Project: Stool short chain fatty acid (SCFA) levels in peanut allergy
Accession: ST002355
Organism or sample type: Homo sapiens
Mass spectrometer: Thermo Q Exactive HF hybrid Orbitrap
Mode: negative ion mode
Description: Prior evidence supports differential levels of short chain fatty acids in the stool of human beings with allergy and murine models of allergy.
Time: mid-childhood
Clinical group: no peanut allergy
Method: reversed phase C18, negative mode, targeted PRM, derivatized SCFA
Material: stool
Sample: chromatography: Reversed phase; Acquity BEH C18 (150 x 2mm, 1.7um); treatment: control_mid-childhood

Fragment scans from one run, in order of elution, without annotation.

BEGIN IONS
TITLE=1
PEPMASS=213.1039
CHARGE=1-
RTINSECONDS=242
122.024 2
137.035 38
138.041 3
153.052 11
166.102 2
169.092 11
170.098 25
194.087 1
195.092 1
213.104 100
END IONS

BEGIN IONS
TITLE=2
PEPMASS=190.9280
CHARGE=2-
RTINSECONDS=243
58.958 8
87.924 5
102.948 100
146.938 32
END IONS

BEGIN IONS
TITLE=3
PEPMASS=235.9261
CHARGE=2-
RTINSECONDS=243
87.924 56
88.932 15
102.948 33
103.919 100
106.943 8
137.035 12
145.930 9
146.938 37
164.930 13
190.927 13
END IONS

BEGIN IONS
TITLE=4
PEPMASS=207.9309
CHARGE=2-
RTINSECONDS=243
61.987 9
87.924 87
103.919 100
104.927 12
105.935 9
118.942 7
123.945 7
137.035 12
165.066 11
179.936 22
END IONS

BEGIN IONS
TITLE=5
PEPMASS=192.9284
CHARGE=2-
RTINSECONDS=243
89.925 7
90.932 100
102.932 31
102.948 4
105.920 5
130.938 6
146.922 26
END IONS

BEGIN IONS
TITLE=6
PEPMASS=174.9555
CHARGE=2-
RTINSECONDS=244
99.924 4
116.927 13
118.965 19
146.960 100
174.956 12
END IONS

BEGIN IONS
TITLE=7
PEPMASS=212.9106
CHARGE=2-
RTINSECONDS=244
112.984 5
118.923 100
137.035 37
138.041 4
153.052 13
169.091 10
170.098 26
212.911 50
END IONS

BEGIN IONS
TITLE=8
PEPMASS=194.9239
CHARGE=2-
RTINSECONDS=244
90.933 4
91.920 6
92.928 100
96.959 4
104.928 27
107.915 4
108.923 3
132.934 4
148.918 25
176.894 4
END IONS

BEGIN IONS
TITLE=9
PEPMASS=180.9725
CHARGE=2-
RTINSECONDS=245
55.649 3
68.995 14
86.985 16
92.919 39
92.993 14
101.303 3
112.985 100
136.909 23
136.983 46
180.973 12
END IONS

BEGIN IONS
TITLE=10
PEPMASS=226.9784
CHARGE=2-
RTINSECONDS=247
68.995 40
100.221 3
112.985 100
114.988 3
117.779 4
130.982 13
158.978 14
164.927 6
180.911 7
180.991 8
END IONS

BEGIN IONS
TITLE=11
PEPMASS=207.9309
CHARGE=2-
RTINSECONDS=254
87.924 87
88.932 7
103.919 100
104.927 7
105.935 9
118.942 7
123.945 7
137.035 5
145.929 5
179.936 21
END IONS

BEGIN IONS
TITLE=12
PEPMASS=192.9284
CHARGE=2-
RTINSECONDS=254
78.441 3
89.924 5
90.932 100
102.932 31
105.919 5
130.939 5
146.923 26
END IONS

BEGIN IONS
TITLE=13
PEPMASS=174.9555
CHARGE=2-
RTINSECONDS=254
118.965 19
146.960 100
174.955 11
END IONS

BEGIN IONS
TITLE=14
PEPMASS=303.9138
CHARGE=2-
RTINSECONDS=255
68.994 12
79.267 10
87.924 20
103.919 35
104.226 12
112.985 21
145.930 13
182.661 12
189.666 11
235.926 100
END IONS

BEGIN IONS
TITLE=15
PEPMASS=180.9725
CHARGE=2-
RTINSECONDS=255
68.994 11
86.985 12
92.919 3
92.993 10
112.985 100
136.983 27
180.972 8
END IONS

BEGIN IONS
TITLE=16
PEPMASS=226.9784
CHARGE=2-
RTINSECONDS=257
68.995 39
112.985 100
130.982 7
158.978 11
180.911 5
180.991 8
END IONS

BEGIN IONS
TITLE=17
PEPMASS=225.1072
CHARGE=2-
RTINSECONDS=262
107.036 2
137.035 41
152.046 10
152.057 2
153.063 2
178.026 2
182.101 16
207.096 3
225.107 100
END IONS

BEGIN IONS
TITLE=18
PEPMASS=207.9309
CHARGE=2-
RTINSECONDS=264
87.924 91
88.932 7
103.919 100
104.927 14
105.935 12
106.943 4
118.943 7
123.946 9
145.930 4
179.936 25
END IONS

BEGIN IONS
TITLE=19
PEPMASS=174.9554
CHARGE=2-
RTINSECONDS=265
118.965 21
146.960 100
174.956 11
END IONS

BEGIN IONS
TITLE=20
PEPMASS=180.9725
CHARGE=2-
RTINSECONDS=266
68.995 11
86.985 11
92.919 3
92.993 9
112.985 100
136.908 3
136.983 27
180.972 7
END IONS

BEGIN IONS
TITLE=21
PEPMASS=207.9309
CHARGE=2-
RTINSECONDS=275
87.924 86
88.932 5
103.919 100
104.927 11
105.935 8
106.942 7
118.943 6
123.946 6
137.035 4
179.935 22
END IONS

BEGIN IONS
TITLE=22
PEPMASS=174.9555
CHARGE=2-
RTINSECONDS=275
118.965 19
146.960 100
174.955 11
END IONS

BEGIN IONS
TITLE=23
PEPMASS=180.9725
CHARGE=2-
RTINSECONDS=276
68.995 12
86.985 12
92.919 4
92.993 11
112.985 100
136.983 29
180.971 6
END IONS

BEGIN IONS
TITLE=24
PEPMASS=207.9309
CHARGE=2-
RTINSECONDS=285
87.924 89
88.932 6
103.919 100
104.927 10
105.935 8
106.943 6
118.943 8
123.945 11
145.929 3
179.935 17
END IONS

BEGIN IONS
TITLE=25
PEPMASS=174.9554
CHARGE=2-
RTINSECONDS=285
118.965 18
146.960 100
174.955 11
END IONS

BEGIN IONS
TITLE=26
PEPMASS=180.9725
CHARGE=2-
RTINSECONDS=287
68.995 11
86.985 13
92.993 13
112.985 100
136.983 35
180.972 6
END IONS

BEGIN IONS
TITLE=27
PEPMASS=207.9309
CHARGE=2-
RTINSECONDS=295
68.217 3
87.924 86
88.932 6
103.919 100
104.927 16
105.935 10
106.942 4
118.943 6
123.946 12
179.936 21
END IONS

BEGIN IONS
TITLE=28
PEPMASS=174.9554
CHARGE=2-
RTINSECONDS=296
118.965 20
146.960 100
174.955 12
END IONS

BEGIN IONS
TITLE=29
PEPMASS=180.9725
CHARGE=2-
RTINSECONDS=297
68.995 12
86.985 13
92.993 11
112.985 100
136.983 33
180.972 6
END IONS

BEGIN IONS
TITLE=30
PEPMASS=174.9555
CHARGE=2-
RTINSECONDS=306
118.965 20
146.960 100
174.955 11
END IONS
